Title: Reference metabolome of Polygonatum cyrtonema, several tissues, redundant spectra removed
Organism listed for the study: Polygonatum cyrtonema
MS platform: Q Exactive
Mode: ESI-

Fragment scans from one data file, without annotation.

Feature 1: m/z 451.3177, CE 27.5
Peak m/z;Abundance %
59.0125;100
81.0333;4
83.0489;11
391.2968;34
392.2988;4

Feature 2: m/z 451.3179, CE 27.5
Peak m/z;Abundance %
59.0125;100
81.0333;4
83.0490;12
100.0393;4
391.2968;41
392.3006;6

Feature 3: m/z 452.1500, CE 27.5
Peak m/z;Abundance %
96.0079;11
99.0552;20
109.0158;100
110.0191;4
118.0652;3
141.0660;18
147.0443;5
147.0587;6
164.0709;3
189.0696;55
200.0709;4
244.0612;65
245.0645;5
434.1389;13

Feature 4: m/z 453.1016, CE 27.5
Peak m/z;Abundance %
78.9578;100
110.8979;13
110.9842;90

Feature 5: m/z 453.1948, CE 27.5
Peak m/z;Abundance %
71.0126;9
99.9246;28
100.9325;4
115.9196;100
116.9274;65
117.9276;3
172.9540;38
453.1957;5

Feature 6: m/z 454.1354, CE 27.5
Peak m/z;Abundance %
57.0332;67
59.0125;31
71.0126;19
73.0282;11
83.0126;4
85.0284;5
89.0231;10
99.0439;16
101.0232;30
111.0075;5
113.0233;7
119.0338;3
120.0444;4
123.0443;4
132.0445;9
144.0447;10
146.0238;31
147.0319;23
148.0395;11
160.0395;50
161.0450;4
172.0394;10
174.0552;6
179.0218;7
202.0501;11
214.0507;7
292.0822;4
310.0933;100
311.0977;9
352.1034;69
353.1070;7
392.1356;20

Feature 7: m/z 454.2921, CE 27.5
Peak m/z;Abundance %
59.0126;4
61.9870;100

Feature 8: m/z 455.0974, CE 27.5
Peak m/z;Abundance %
78.9578;77
96.9684;100
199.0010;14
212.0828;4
213.0167;12
241.0726;5
255.0890;6
455.0969;29

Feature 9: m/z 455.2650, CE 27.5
Peak m/z;Abundance %
58.0047;1
59.0125;39
71.0126;24
72.9919;2
73.0281;1
83.0126;1
85.0283;7
87.0075;1
89.0232;18
95.0125;2
101.0233;13
113.0233;8
119.0339;7
275.2013;5
293.2123;25
294.2156;3
455.2650;100

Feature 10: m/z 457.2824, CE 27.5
Peak m/z;Abundance %
59.0125;5
71.0126;3
89.0232;3
179.0556;10
277.2174;100
278.2207;14

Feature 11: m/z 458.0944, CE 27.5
Peak m/z;Abundance %
65.9971;17
72.9919;59
81.0332;9
83.0126;12
85.0283;9
93.0333;15
96.0079;10
97.0284;9
99.0075;10
107.0487;11
109.0285;14
111.0078;100
121.0285;44
123.0441;18
125.0231;14
135.0444;28
136.0397;9
137.0234;19
144.0445;15
148.0391;10
149.0235;17
151.0391;20
154.9973;13
160.0396;9
162.0555;12
163.0390;30
167.0341;11
172.0401;9
173.0090;29
174.0546;12
178.0500;17
190.0498;23
192.0655;11
205.0346;38
208.0610;12
270.0620;26

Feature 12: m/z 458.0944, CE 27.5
Peak m/z;Abundance %
65.9971;17
72.9919;59
81.0332;9
83.0126;12
85.0283;9
93.0333;15
96.0079;10
97.0284;9
99.0075;10
107.0487;11
109.0285;14
111.0078;100
121.0285;44
123.0441;18
125.0231;14
135.0444;28
136.0397;9
137.0234;19
144.0445;15
148.0391;10
149.0235;17
151.0391;20
154.9973;13
160.0396;9
162.0555;12
163.0390;30
167.0341;11
172.0401;9
173.0090;29
174.0546;12
178.0500;17
190.0498;23
192.0655;11
205.0346;38
208.0610;12
270.0620;26

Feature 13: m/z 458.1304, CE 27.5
Peak m/z;Abundance %
57.0332;8
99.0440;9
122.0363;8
125.0234;9
152.0344;100
153.0380;4

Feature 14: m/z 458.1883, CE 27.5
Peak m/z;Abundance %
59.0126;6
61.9870;100
71.0124;3
72.9919;3
130.0867;3

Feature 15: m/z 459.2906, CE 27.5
Peak m/z;Abundance %
107.0491;29
123.0440;5
163.1120;100
164.1151;7
283.1704;28
295.1705;16
459.2905;95

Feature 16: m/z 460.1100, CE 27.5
Peak m/z;Abundance %
124.0155;5
154.0137;100
155.0172;3
316.0673;19
358.0779;8
460.1096;5

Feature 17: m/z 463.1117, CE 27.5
Peak m/z;Abundance %
78.9576;9
148.9999;31
194.9879;100
295.2277;4
463.1116;54

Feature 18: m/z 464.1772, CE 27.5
Peak m/z;Abundance %
59.0125;18
61.9870;100

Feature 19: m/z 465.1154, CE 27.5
Peak m/z;Abundance %
59.0125;9
72.9918;78
96.9589;9
98.0236;16
109.0284;8
111.0077;54
119.0492;17
121.0284;16
132.0443;8
135.0442;35
137.0235;11
137.0600;32
143.0342;9
144.0446;14
146.0603;14
147.0443;27
156.0449;9
160.0394;16
162.0545;11
163.0393;9
169.0133;19
170.0605;12
173.0085;12
174.0551;37
176.0705;9
178.0506;11
179.0341;9
188.0710;39
192.0659;19
197.0712;13
205.0346;22
206.0817;21
215.0823;39
233.0922;17
259.0721;16
277.0829;100

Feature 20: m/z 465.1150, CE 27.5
Peak m/z;Abundance %
72.9918;68
98.0237;12
111.0077;70
119.0493;10
121.0284;14
123.0442;7
132.0445;7
135.0442;30
137.0236;11
137.0598;33
143.0341;10
144.0441;10
146.0600;12
147.0442;21
154.9980;8
155.0457;10
160.0395;13
162.0552;8
163.0397;7
170.0604;13
173.0083;20
174.0552;28
178.0502;11
179.0340;9
188.0710;36
192.0657;19
197.0713;16
205.0347;31
206.0815;23
215.0820;41
232.0612;8
233.0932;20
241.0612;11
259.0725;21
277.0829;100
278.0873;8

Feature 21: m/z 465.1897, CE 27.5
Peak m/z;Abundance %
61.9870;9
78.9578;100
96.9684;9
152.9949;85
171.0055;3
465.1903;21

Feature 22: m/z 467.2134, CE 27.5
Peak m/z;Abundance %
59.0125;100
71.0125;36
73.0282;24
83.0127;3
85.0284;9
87.0076;8
87.0439;3
89.0232;29
100.0392;8
101.0232;42
103.0390;16
113.0233;5
115.0390;8
119.0339;15
131.0339;9
143.0339;11
145.0499;5
163.0604;57
179.0554;5
189.0668;3
205.0711;21
262.1438;5
265.0924;6
323.1248;4
407.1918;22
467.2134;3

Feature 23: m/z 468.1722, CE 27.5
Peak m/z;Abundance %
57.0333;22
59.0125;16
61.9870;100
71.0127;4
89.0231;4
99.0440;21
101.0232;10
125.0233;7
405.1773;6

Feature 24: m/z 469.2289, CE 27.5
Peak m/z;Abundance %
55.0174;4
57.0332;4
59.0125;72
61.9869;3
71.0126;37
73.0282;16
83.0126;16
85.0283;22
87.0074;4
89.0231;5
95.0128;3
99.0077;6
101.0232;47
111.0074;3
113.0235;15
161.0446;12
263.1499;85
264.1526;6
409.2078;100
410.2120;13

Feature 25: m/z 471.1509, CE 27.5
Peak m/z;Abundance %
119.0492;100
120.0524;4
163.0393;48
471.1506;47

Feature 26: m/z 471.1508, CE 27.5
Peak m/z;Abundance %
119.0492;100
120.0524;5
163.0392;49
471.1505;60

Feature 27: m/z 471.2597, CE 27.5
Peak m/z;Abundance %
59.0125;100
71.0125;3
101.0232;5
113.0233;5
249.1857;70
250.1892;6
291.1965;3

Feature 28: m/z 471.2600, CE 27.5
Peak m/z;Abundance %
57.0331;2
58.0046;2
59.0125;33
61.9870;1
71.0126;19
72.9918;2
73.0280;1
83.0126;1
85.0282;4
87.0077;1
89.0232;14
95.0126;3
95.0491;1
97.0282;1
99.0439;1
100.0394;1
101.0232;9
111.0806;4
113.0232;5
119.0340;5
119.0856;1
137.0962;6
143.0336;1
171.1018;15
195.1383;3
273.1860;3
291.1965;19
292.1998;2
309.2059;1
471.2597;100

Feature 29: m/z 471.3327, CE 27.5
Peak m/z;Abundance %
59.0125;100

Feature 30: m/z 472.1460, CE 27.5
Peak m/z;Abundance %
57.0332;9
99.0440;10
125.0234;10
136.0520;5
166.0501;100
167.0535;5

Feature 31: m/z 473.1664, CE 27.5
Peak m/z;Abundance %
57.0332;4
59.0125;30
61.9871;5
71.0126;20
73.0285;4
78.9578;3
85.0283;5
87.0076;5
89.0233;16
101.0231;10
105.0183;23
113.0235;7
119.0340;4
120.0569;3
133.1014;4
135.1171;17
146.0728;5
152.0475;4
159.0807;6
161.0446;4
161.0963;30
179.1070;100
180.1108;7
203.1072;6
223.0971;52
224.1002;5
311.1137;96
312.1174;10
385.1487;6
473.1663;16

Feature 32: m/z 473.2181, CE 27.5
Peak m/z;Abundance %
59.0125;100
134.0464;4

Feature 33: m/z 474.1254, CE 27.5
Peak m/z;Abundance %
59.0125;5
138.0314;6
168.0294;100
169.0329;4
330.0830;22
372.0934;8
474.1255;4

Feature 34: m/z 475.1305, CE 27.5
Peak m/z;Abundance %
57.0327;4
59.0126;9
71.0126;19
78.0748;4
85.0285;4
87.0443;7
89.0232;8
99.0080;5
101.0234;6
115.0025;15
122.0368;7
123.0439;8
132.9451;10
133.0133;44
133.0496;100
152.0110;8
161.0439;5
167.0345;16
236.7582;4
341.1079;11
347.1983;5
377.0868;7

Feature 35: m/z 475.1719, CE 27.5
Peak m/z;Abundance %
58.0046;1
59.0125;21
61.9871;1
71.0125;11
72.9919;2
85.0282;3
89.0232;8
95.0126;1
101.0232;7
104.0493;2
106.0650;2
113.0234;3
119.0340;2
134.0601;23
148.0395;28
149.0435;2
152.0713;1
160.0397;10
161.0448;1
174.0552;7
267.1141;10
295.1088;37
296.1123;4
385.1416;1
447.1769;2
475.1721;100

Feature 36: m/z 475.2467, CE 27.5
Peak m/z;Abundance %
51.0034;19
59.0124;56
61.9870;55
70.9302;24
70.9333;28
78.9577;93
277.2165;77
279.2319;100

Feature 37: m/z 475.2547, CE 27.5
Peak m/z;Abundance %
57.0332;4
59.0125;100
71.0125;16
85.0284;4
87.0551;4
89.0231;19
99.0440;4
101.0232;13
113.0234;8
119.0340;9
129.0658;9
130.0864;5
161.0448;5
179.0551;4
415.2339;6
431.1967;20

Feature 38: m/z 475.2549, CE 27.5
Peak m/z;Abundance %
57.0332;10
59.0125;100
61.9870;10
71.0125;46
72.9918;3
73.0283;9
83.0125;4
85.0284;17
87.0074;5
89.0231;21
95.0128;4
99.0077;5
99.0439;7
101.0233;32
113.0234;22
119.0338;9
125.0231;3
159.0294;5
160.0395;3
161.0449;24
179.0559;4
195.1384;9
221.0661;3
225.1120;4
235.1695;5
269.1288;6
295.1075;5
313.1194;10
415.2332;8

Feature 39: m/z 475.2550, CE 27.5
Peak m/z;Abundance %
59.0125;100
71.0125;18
85.0284;3
89.0232;25
101.0233;12
113.0233;9
119.0340;10
161.0447;5
179.0553;8
269.0457;11
297.0407;30
460.1018;5

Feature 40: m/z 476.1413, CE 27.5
Peak m/z;Abundance %
57.0333;23
59.0125;31
61.9871;100
71.0127;7
73.0282;3
89.0232;3
99.0441;30
101.0232;13
113.0233;4
125.0234;10
161.0451;3
269.1030;8
413.1451;6
